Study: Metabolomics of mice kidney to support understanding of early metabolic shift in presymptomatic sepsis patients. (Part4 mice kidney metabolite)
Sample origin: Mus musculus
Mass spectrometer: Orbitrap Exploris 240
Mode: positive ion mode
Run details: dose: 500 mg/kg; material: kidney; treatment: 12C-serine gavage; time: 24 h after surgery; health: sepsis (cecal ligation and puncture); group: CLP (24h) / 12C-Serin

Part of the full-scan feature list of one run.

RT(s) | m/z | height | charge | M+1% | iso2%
362 | 648.689 | 7.5e5 | 3 | 90 | -
362 | 434.249 | 4.3e5 | - | - | -
362 | 553.801 | 3.8e5 | 2 | 57 | -
362 | 455.741 | 3.8e5 | 2 | 40 | -
362 | 221.096 | 3.1e5 | - | - | -
362 | 677.013 | 2.6e5 | 3 | 97 | -
362 | 293.117 | 2.4e5 | - | - | -
363 | 104.053 | 3.6e5 | - | - | -
363 | 313.186 | 3.2e5 | - | - | -
363 | 526.827 | 2.8e5 | - | - | -
363 | 286.176 | 2.3e5 | - | - | -
364 | 442.757 | 1.3e6 | 2 | 48 | -
364 | 570.697 | 7.9e5 | 3 | 106 | -
364 | 292.133 | 7.7e5 | - | - | -
364 | 421.218 | 6.8e5 | 2 | 38 | -
364 | 456.767 | 6.2e5 | 2 | 60 | -
364 | 306.179 | 5.7e5 | 2 | 35 | -
364 | 451.267 | 5.3e5 | - | - | -
364 | 479.297 | 3.7e5 | 2 | 49 | -
364 | 428.274 | 3.5e5 | 2 | 39 | -
364 | 415.254 | 2.8e5 | - | - | -
364 | 347.883 | 2.6e5 | - | - | -
364 | 521.322 | 2.2e5 | - | - | -
364 | 477.293 | 2.0e5 | 2 | 41 | -
364 | 404.921 | 1.3e6 | 3 | 75 | -
364 | 260.161 | 1.2e6 | - | - | -
364 | 536.828 | 6.8e5 | 2 | 50 | -
364 | 453.259 | 6.8e5 | 2 | 49 | -
364 | 275.100 | 5.9e5 | - | - | -
364 | 597.763 | 4.7e5 | 2 | 75 | -
364 | 242.150 | 4.7e5 | - | - | -
364 | 643.342 | 4.5e5 | 1 | 34 | -
364 | 612.387 | 3.6e5 | - | - | -
364 | 687.713 | 3.4e5 | 3 | 108 | -
364 | 282.143 | 2.9e5 | - | - | -
364 | 469.277 | 2.7e5 | - | - | -
364 | 592.817 | 2.6e5 | - | - | -
364 | 356.211 | 2.4e5 | - | - | -
364 | 535.802 | 2.3e5 | 2 | 65 | -
364 | 516.287 | 2.1e5 | - | - | -
365 | 656.391 | 1.3e6 | 2 | 68 | -
365 | 302.111 | 1.0e6 | - | - | -
365 | 263.103 | 4.9e5 | - | - | -
365 | 605.693 | 4.3e5 | 3 | 99 | -
365 | 116.071 | 4.1e5 | - | - | -
365 | 513.309 | 3.6e5 | 2 | 53 | -
365 | 515.281 | 3.0e5 | - | - | -
365 | 435.272 | 2.5e5 | - | - | -
365 | 572.312 | 2.4e5 | - | - | -
365 | 383.190 | 2.0e5 | - | - | -
366 | 350.217 | 1.3e6 | 2 | 37 | -
366 | 328.160 | 1.2e6 | - | - | -
366 | 386.719 | 1.1e6 | 2 | 41 | -
366 | 609.848 | 1.0e6 | 2 | 66 | -
366 | 240.123 | 7.9e5 | - | - | -
366 | 511.250 | 6.5e5 | 2 | 44 | -
366 | 571.286 | 4.8e5 | - | - | -
366 | 614.342 | 4.7e5 | 3 | 78 | -
366 | 430.266 | 4.1e5 | - | - | -
366 | 407.266 | 4.0e5 | 1 | 21 | -
366 | 361.209 | 3.8e5 | - | - | -
366 | 447.738 | 3.5e5 | - | - | -
366 | 374.169 | 3.3e5 | - | - | -
366 | 336.159 | 2.9e5 | - | - | -
366 | 698.386 | 2.0e5 | - | - | -
366 | 599.391 | 1.4e6 | 1 | 33 | -
366 | 349.697 | 6.5e5 | 2 | 42 | -
366 | 332.218 | 5.4e5 | - | - | -
366 | 449.260 | 2.9e5 | - | - | -
366 | 318.149 | 2.2e5 | - | - | -
366 | 507.245 | 1.9e5 | - | - | -
367 | 676.357 | 1.2e6 | 2 | 80 | -
367 | 359.265 | 1.0e6 | - | - | -
367 | 206.045 | 9.1e5 | - | - | -
367 | 574.329 | 9.0e5 | 2 | 56 | -
367 | 316.127 | 4.5e5 | - | - | -
367 | 277.118 | 4.3e5 | - | - | -
367 | 113.096 | 3.0e5 | - | - | -
367 | 135.102 | 2.7e5 | - | - | -
368 | 223.108 | 1.5e6 | - | - | -
368 | 601.331 | 8.8e5 | 2 | 71 | -
368 | 393.221 | 8.6e5 | 2 | 42 | -
368 | 670.020 | 5.3e5 | 3 | 83 | -
368 | 322.176 | 5.1e5 | - | - | -
368 | 507.309 | 4.4e5 | - | - | -
368 | 570.640 | 3.5e5 | - | - | -
368 | 222.149 | 3.1e5 | - | - | -
368 | 126.055 | 2.1e5 | - | - | -
368 | 276.134 | 1.2e6 | 1 | 13 | -
368 | 180.063 | 1.2e6 | - | - | -
368 | 401.251 | 8.3e5 | - | - | -
368 | 225.121 | 8.3e5 | 1 | 9 | -
368 | 164.074 | 5.1e5 | - | - | -
368 | 484.733 | 4.3e5 | - | - | -
368 | 616.367 | 4.0e5 | - | - | -
368 | 285.124 | 3.6e5 | - | - | -
368 | 458.309 | 3.3e5 | 1 | 42 | -
368 | 727.373 | 2.9e5 | - | - | -
368 | 408.235 | 2.8e5 | - | - | -
368 | 320.164 | 2.8e5 | - | - | -
